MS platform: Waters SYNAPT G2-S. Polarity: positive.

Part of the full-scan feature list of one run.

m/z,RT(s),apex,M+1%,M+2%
280.908,1347,2.6e2,-,-
412.799,1347,2.6e2,-,-
334.845,1347,2.1e2,-,-
382.866,1347,2.0e2,-,-
479.780,1347,1.2e2,-,-
113.963,1351,7.3e2,-,-
269.876,1351,5.4e2,-,-
316.868,1351,3.9e2,-,-
170.928,1351,3.1e2,-,-
375.849,1351,2.9e2,-,-
453.792,1351,2.3e2,-,-
322.833,1351,1.8e2,-,-
266.882,1351,1.7e2,-,-
340.804,1351,1.5e2,-,-
332.852,1351,1.3e2,-,-
382.833,1355,3.1e2,-,-
373.812,1355,2.9e2,-,-
361.820,1355,2.7e2,-,-
319.819,1355,2.3e2,-,-
297.840,1355,2.0e2,-,-
294.937,1355,1.7e2,-,-
399.797,1359,6.3e2,-,-
345.852,1359,5.2e2,-,-
239.879,1359,4.6e2,-,-
258.886,1359,4.3e2,-,-
219.897,1359,3.3e2,-,-
264.900,1359,3.3e2,-,-
296.872,1359,2.6e2,-,-
348.887,1359,2.4e2,-,-
477.774,1359,2.3e2,-,-
263.870,1359,1.9e2,-,-
331.845,1364,2.8e2,-,-
422.854,1364,2.6e2,-,-
471.760,1364,2.1e2,-,-
479.749,1364,2.0e2,-,-
505.805,1364,1.8e2,-,-
464.774,1364,1.7e2,-,-
496.336,1364,1.7e2,-,-
208.944,1367,8.6e2,-,-
207.904,1367,3.6e2,-,-
278.833,1367,2.4e2,-,-
279.865,1370,1.4e3,-,-
184.883,1370,5.2e2,-,-
347.854,1370,3.6e2,-,-
447.812,1370,3.5e2,-,-
397.801,1370,3.0e2,-,-
152.922,1370,2.9e2,-,-
226.897,1370,2.5e2,-,-
168.922,1370,2.4e2,-,-
193.916,1370,2.2e2,-,-
425.831,1370,1.7e2,-,-
408.788,1370,1.6e2,-,-
379.821,1375,5.5e2,-,-
270.912,1375,4.8e2,-,-
314.875,1375,4.5e2,-,-
311.839,1375,4.1e2,-,-
268.876,1375,2.5e2,-,-
340.833,1375,2.2e2,-,-
602.725,1375,2.2e2,-,-
468.759,1375,2.0e2,-,-
454.791,1375,1.9e2,-,-
346.820,1375,1.7e2,-,-
149.907,1379,6.9e2,-,-
313.879,1379,5.9e2,-,-
246.889,1379,4.7e2,-,-
262.864,1379,4.5e2,-,-
217.859,1379,4.3e2,-,-
227.883,1379,3.8e2,-,-
391.816,1379,3.7e2,-,-
172.862,1379,2.8e2,-,-
304.892,1379,2.7e2,-,-
364.858,1379,1.2e2,-,-
255.879,1383,6.4e2,-,-
301.846,1383,5.9e2,-,-
428.036,1383,4.7e2,-,-
389.814,1383,4.3e2,-,-
386.839,1383,4.3e2,-,-
401.801,1383,3.3e2,-,-
276.921,1383,3.0e2,-,-
368.836,1383,2.6e2,-,-
379.790,1383,2.1e2,-,-
353.855,1383,2.1e2,-,-
317.818,1383,2.0e2,-,-
241.885,1387,5.7e2,-,-
213.887,1387,2.7e2,-,-
397.833,1387,2.7e2,-,-
229.900,1387,2.3e2,-,-
139.989,1387,2.3e2,-,-
173.869,1387,2.1e2,-,-
389.805,1387,1.8e2,-,-
362.925,1392,5.2e2,-,-
367.832,1392,5.2e2,-,-
363.814,1392,3.3e2,-,-
396.795,1392,2.8e2,-,-
305.865,1392,2.7e2,-,-
357.807,1392,2.6e2,-,-
411.758,1392,2.4e2,-,-
408.797,1392,1.6e2,-,-
140.960,1395,5.3e2,-,-
399.792,1395,3.6e2,-,-
164.929,1395,2.5e2,-,-
272.880,1395,2.1e2,-,-
381.813,1395,1.9e2,-,-
385.808,1395,1.8e2,-,-
489.739,1395,1.6e2,-,-
279.866,1398,1.4e3,-,-
257.883,1398,4.2e2,-,-
241.880,1398,3.3e2,-,-
407.784,1398,3.2e2,-,-
174.937,1398,2.5e2,-,-
429.768,1398,2.3e2,-,-
234.900,1403,4.6e2,-,-
235.873,1403,2.8e2,-,-
470.798,1403,2.5e2,-,-
194.933,1403,2.4e2,-,-
424.895,1403,1.6e2,-,-
456.756,1403,1.5e2,-,-
251.906,1406,3.9e2,-,-
264.862,1406,3.1e2,-,-
194.907,1406,2.7e2,-,-
397.795,1406,2.6e2,-,-
152.922,1406,2.1e2,-,-
222.960,1406,1.9e2,-,-
380.822,1406,1.6e2,-,-
400.801,1411,2.1e2,-,-
338.904,1411,1.8e2,-,-
295.870,1415,6.0e2,-,-
396.789,1415,3.2e2,-,-
247.894,1415,3.1e2,-,-
207.902,1415,2.9e2,-,-
418.877,1415,2.6e2,-,-
130.967,1415,2.2e2,-,-
169.933,1415,2.1e2,-,-
475.812,1415,1.6e2,-,-
414.273,1419,5.0e2,-,-
348.885,1419,2.7e2,-,-
302.082,1419,2.6e2,-,-
270.902,1419,2.2e2,-,-
462.773,1419,2.2e2,-,-
302.851,1423,4.3e2,-,-
286.883,1423,3.2e2,-,-
325.834,1423,3.1e2,-,-
394.787,1423,3.1e2,-,-
360.879,1423,3.0e2,-,-
367.822,1423,2.7e2,-,-
385.801,1423,2.5e2,-,-
341.838,1423,2.4e2,-,-
421.775,1423,2.2e2,-,-
437.816,1423,2.1e2,-,-
371.832,1423,2.1e2,-,-
156.961,1423,2.1e2,-,-
371.803,1423,1.6e2,-,-
386.798,1423,1.6e2,-,-
222.906,1423,1.6e2,-,-
429.766,1423,1.5e2,-,-
162.937,1426,4.7e2,-,-
280.868,1426,4.3e2,-,-
230.958,1426,4.1e2,-,-
257.145,1426,4.0e2,-,-
269.871,1426,3.6e2,-,-
218.864,1426,3.1e2,-,-
310.870,1426,3.1e2,-,-
308.860,1426,2.7e2,-,-
347.855,1426,2.6e2,-,-
209.941,1426,2.6e2,-,-
412.764,1426,2.5e2,-,-
418.769,1426,2.0e2,-,-
373.813,1426,1.9e2,-,-
340.834,1426,1.8e2,-,-
554.738,1426,1.8e2,-,-
185.926,1426,1.4e2,-,-
347.849,1431,4.1e2,-,-
331.840,1431,3.3e2,-,-
392.809,1431,3.2e2,-,-
173.929,1431,3.1e2,-,-
223.907,1431,2.6e2,-,-
375.846,1431,2.6e2,-,-
137.988,1431,2.3e2,-,-
408.826,1431,2.1e2,-,-
375.809,1431,1.6e2,-,-
439.799,1431,1.6e2,-,-
267.877,1434,5.6e2,-,-
162.939,1434,5.3e2,-,-
140.966,1434,5.1e2,-,-
313.878,1434,4.3e2,-,-
307.869,1434,3.8e2,-,-
376.851,1434,3.5e2,-,-
216.940,1434,3.0e2,-,-
192.936,1434,2.2e2,-,-
374.810,1434,2.0e2,-,-
194.932,1434,1.7e2,-,-
417.813,1434,1.6e2,-,-
279.864,1439,1.5e3,-,-
270.915,1439,3.9e2,-,-
360.889,1439,3.6e2,-,-
391.807,1439,3.0e2,-,-
294.837,1439,2.4e2,-,-
412.795,1439,2.3e2,-,-
411.759,1439,2.1e2,-,-
283.859,1439,1.5e2,-,-
329.873,1439,1.5e2,-,-
212.920,1439,1.5e2,-,-
408.817,1439,1.4e2,-,-
613.153,1439,1.4e2,-,-
248.884,1443,3.6e2,-,-
434.774,1443,2.7e2,-,-
172.862,1443,2.7e2,-,-
307.081,1443,2.5e2,-,-
401.770,1443,2.4e2,-,-
312.842,1443,2.0e2,-,-
369.835,1447,6.0e2,-,-
350.894,1447,4.1e2,-,-
370.839,1447,2.8e2,-,-
341.836,1447,2.8e2,-,-
354.868,1447,2.6e2,-,-
305.863,1447,2.6e2,-,-
479.742,1447,2.1e2,-,-
408.787,1447,2.0e2,-,-
379.789,1447,1.8e2,-,-
247.888,1451,2.8e2,-,-
317.817,1451,2.5e2,-,-
385.832,1451,2.5e2,-,-
252.905,1451,2.1e2,-,-
209.936,1451,1.9e2,-,-
244.910,1451,1.8e2,-,-
355.802,1451,1.8e2,-,-
235.875,1454,2.7e2,-,-
224.127,1454,2.3e2,-,-
409.817,1454,2.1e2,-,-
479.779,1454,2.0e2,-,-
179.990,1454,1.4e2,-,-
290.864,1459,4.1e2,-,-
315.875,1459,2.1e2,-,-
130.051,1459,2.1e2,-,-
377.853,1459,2.0e2,-,-
195.119,1459,1.9e2,-,-
418.777,1459,1.7e2,-,-
309.861,1462,4.9e2,-,-
185.889,1462,2.2e2,-,-
210.111,1462,1.5e2,-,-
264.857,1462,1.4e2,-,-
501.769,1467,2.4e2,-,-
367.801,1467,1.8e2,-,-
398.832,1467,1.6e2,-,-
315.880,1467,1.6e2,-,-
339.837,1470,3.4e2,-,-
229.140,1470,3.4e2,-,-
308.873,1470,2.7e2,-,-
275.885,1470,2.5e2,-,-
256.927,1470,2.1e2,-,-
169.932,1470,2.1e2,-,-
428.038,1475,3.7e2,-,-
430.916,1475,2.3e2,-,-
259.881,1479,3.0e2,-,-
245.890,1482,5.0e2,-,-
